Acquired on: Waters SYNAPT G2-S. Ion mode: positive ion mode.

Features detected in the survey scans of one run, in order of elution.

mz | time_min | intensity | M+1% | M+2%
86.011 | 0.43 | 2.4e2 | - | -
204.958 | 0.43 | 2.3e2 | - | -
142.952 | 0.43 | 1.8e2 | - | -
250.898 | 0.43 | 1.4e2 | - | -
217.854 | 0.48 | 2.5e2 | - | -
223.903 | 0.48 | 2.1e2 | - | -
307.855 | 0.48 | 1.5e2 | - | -
270.886 | 0.48 | 9.7e1 | - | -
195.116 | 0.49 | 1.8e2 | - | -
140.060 | 0.49 | 1.4e2 | - | -
134.935 | 0.51 | 3.4e2 | - | -
98.960 | 0.51 | 2.7e2 | - | -
112.966 | 0.51 | 1.3e2 | - | -
275.884 | 0.51 | 1.3e2 | - | -
284.293 | 0.52 | 3.5e2 | - | -
199.176 | 0.52 | 2.5e2 | - | -
194.933 | 0.52 | 2.4e2 | - | -
152.974 | 0.52 | 2.0e2 | - | -
213.882 | 0.52 | 1.9e2 | - | -
193.945 | 0.52 | 1.6e2 | - | -
246.860 | 0.54 | 4.1e2 | - | -
143.953 | 0.54 | 3.7e2 | - | -
154.975 | 0.54 | 2.9e2 | - | -
168.949 | 0.54 | 2.2e2 | - | -
70.935 | 0.54 | 1.9e2 | - | -
307.861 | 0.56 | 2.3e2 | - | -
168.007 | 0.56 | 1.8e2 | - | -
167.912 | 0.56 | 1.7e2 | - | -
155.968 | 0.56 | 1.3e2 | - | -
186.894 | 0.56 | 1.2e2 | - | -
125.980 | 0.57 | 3.8e2 | - | -
133.921 | 0.57 | 1.7e2 | - | -
258.881 | 0.59 | 2.6e2 | - | -
176.979 | 0.59 | 2.0e2 | - | -
154.984 | 0.59 | 1.9e2 | - | -
114.959 | 0.61 | 4.3e2 | - | -
413.274 | 0.61 | 3.9e2 | - | -
118.080 | 0.61 | 3.5e2 | - | -
202.892 | 0.61 | 1.4e2 | - | -
195.943 | 0.61 | 1.3e2 | - | -
223.984 | 0.63 | 1.9e2 | - | -
105.946 | 0.63 | 1.5e2 | - | -
272.874 | 0.63 | 1.3e2 | - | -
219.893 | 0.64 | 3.9e2 | - | -
109.962 | 0.64 | 1.9e2 | - | -
194.949 | 0.64 | 1.8e2 | - | -
307.856 | 0.64 | 1.3e2 | - | -
237.930 | 0.64 | 1.2e2 | - | -
209.923 | 0.69 | 5.0e2 | - | -
241.878 | 0.69 | 2.6e2 | - | -
219.053 | 0.69 | 1.4e2 | - | -
184.880 | 0.70 | 3.1e2 | - | -
182.979 | 0.70 | 1.4e2 | - | -
179.058 | 0.72 | 2.8e2 | - | -
101.957 | 0.72 | 1.5e2 | - | -
112.964 | 0.74 | 2.2e2 | - | -
156.957 | 0.74 | 1.8e2 | - | -
159.963 | 0.74 | 1.6e2 | - | -
204.961 | 0.74 | 1.4e2 | - | -
102.947 | 0.74 | 1.1e2 | - | -
200.142 | 0.76 | 4.9e2 | - | -
241.882 | 0.76 | 3.8e2 | - | -
236.934 | 0.76 | 3.5e2 | - | -
429.246 | 0.76 | 2.2e2 | - | -
234.933 | 0.76 | 2.2e2 | - | -
142.954 | 0.76 | 1.4e2 | - | -
137.958 | 0.77 | 5.3e2 | - | -
100.925 | 0.77 | 3.6e2 | - | -
136.978 | 0.77 | 1.3e2 | - | -
98.964 | 0.79 | 3.9e2 | - | -
201.881 | 0.79 | 1.7e2 | - | -
194.936 | 0.79 | 1.3e2 | - | -
117.928 | 0.79 | 7.5e1 | - | -
183.107 | 0.81 | 4.2e2 | - | -
193.926 | 0.81 | 3.9e2 | - | -
162.931 | 0.81 | 2.7e2 | - | -
140.984 | 0.81 | 1.7e2 | - | -
204.944 | 0.81 | 1.1e2 | - | -
164.122 | 0.81 | 9.8e1 | - | -
272.877 | 0.83 | 2.0e2 | - | -
144.976 | 0.83 | 1.9e2 | - | -
204.957 | 0.83 | 1.6e2 | - | -
209.925 | 0.84 | 4.0e2 | - | -
194.113 | 0.84 | 3.8e2 | - | -
214.138 | 0.84 | 3.3e2 | - | -
149.017 | 0.84 | 3.1e2 | - | -
284.292 | 0.84 | 2.2e2 | - | -
413.269 | 0.84 | 2.1e2 | - | -
191.913 | 0.84 | 1.6e2 | - | -
313.908 | 0.84 | 1.6e2 | - | -
140.997 | 0.89 | 5.1e2 | - | -
114.965 | 0.89 | 3.3e2 | - | -
131.075 | 0.89 | 2.6e2 | - | -
170.975 | 0.89 | 2.5e2 | - | -
124.949 | 0.89 | 2.3e2 | - | -
138.984 | 0.89 | 2.2e2 | - | -
168.947 | 0.89 | 2.0e2 | - | -
309.937 | 0.89 | 1.7e2 | - | -
93.967 | 0.89 | 1.6e2 | - | -
172.972 | 0.91 | 3.1e2 | - | -
